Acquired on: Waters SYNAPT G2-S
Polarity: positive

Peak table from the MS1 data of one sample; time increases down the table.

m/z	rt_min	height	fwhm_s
297.296	21.06	4.2e2	2
241.213	21.06	3.4e2	2
541.268	21.06	3.0e2	2
664.442	21.06	4.9e2	2
279.092	21.06	2.2e2	1
109.100	21.07	2.5e2	1
98.961	21.07	4.9e2	3
458.289	21.07	3.1e2	2
351.248	21.07	3.7e2	4
355.281	21.07	3.0e2	6
482.401	21.07	3.0e2	1
607.384	21.08	2.3e2	4
665.452	21.08	3.5e2	1
253.213	21.08	2.7e2	1
621.326	21.08	2.4e2	1
141.982	21.08	2.8e2	2
541.272	21.08	2.6e2	2
269.097	21.09	4.1e2	8
136.061	21.09	3.2e2	5
577.301	21.09	3.0e2	2
320.328	21.09	2.2e2	2
569.301	21.09	4.3e2	3
327.246	21.09	2.4e2	1
251.089	21.10	2.2e2	4
187.143	21.10	2.4e2	2
541.264	21.11	5.0e2	1
358.169	21.11	2.9e2	4
550.621	21.11	4.8e2	6
95.085	21.12	2.1e2	1
351.249	21.12	3.4e2	2
327.250	21.12	2.5e2	3
551.623	21.15	2.5e2	4
118.064	21.17	4.0e2	12
381.106	21.17	4.6e2	1
370.382	21.17	2.6e2	3
279.092	21.18	3.1e2	7
377.323	21.18	2.8e2	1
385.375	21.19	3.1e2	1
313.238	21.19	2.8e2	2
77.038	21.19	2.3e2	2
609.372	21.20	4.0e2	1
139.987	21.20	3.2e2	3
381.107	21.21	4.7e2	1
269.206	21.21	2.9e2	3
341.093	21.21	3.3e2	1
307.223	21.21	2.7e2	1
310.243	21.21	3.1e2	3
542.434	21.22	3.1e2	2
333.277	21.24	2.7e2	1
77.038	21.24	2.4e2	2
336.217	21.24	2.4e2	3
627.314	21.24	4.0e2	3
550.627	21.24	3.9e2	3
361.363	21.25	3.4e2	2
351.190	21.25	3.6e2	2
333.273	21.25	2.7e2	3
653.894	21.25	2.4e2	1
415.275	21.25	2.4e2	1
171.147	21.26	2.8e2	1
551.625	21.26	2.7e2	2
653.901	21.26	2.3e2	2
269.095	21.27	2.9e2	2
133.929	21.27	2.6e2	2
543.831	21.27	3.3e2	3
631.891	21.27	2.2e2	1
164.077	21.27	3.1e2	6
396.540	21.28	3.1e2	3
593.332	21.28	3.0e2	2
653.397	21.28	3.3e2	1
595.312	21.28	2.3e2	2
235.168	21.28	2.4e2	1
325.206	21.29	3.6e2	4
124.086	21.29	2.6e2	1
381.106	21.29	5.2e2	3
631.886	21.29	3.3e2	4
522.321	21.29	2.2e2	1
665.456	21.30	2.5e2	3
512.807	21.30	2.6e2	1
499.814	21.30	2.2e2	2
113.058	21.31	3.2e2	7
980.587	21.31	2.5e2	3
551.629	21.31	2.1e2	4
355.279	21.31	2.9e2	3
490.794	21.31	2.8e2	2
282.277	21.32	2.6e2	2
627.316	21.32	3.1e2	13
603.315	21.32	2.5e2	2
405.277	21.33	4.1e2	7
556.830	21.33	2.2e2	2
566.352	21.33	5.2e2	2
609.377	21.33	3.3e2	1
333.331	21.33	2.5e2	2
131.069	21.33	2.1e2	6
342.369	21.34	4.7e2	4
336.218	21.34	3.4e2	1
351.186	21.34	3.2e2	3
488.388	21.34	3.0e2	4
340.318	21.34	2.6e2	6
322.309	21.34	2.3e2	5
306.276	21.34	2.7e2	4
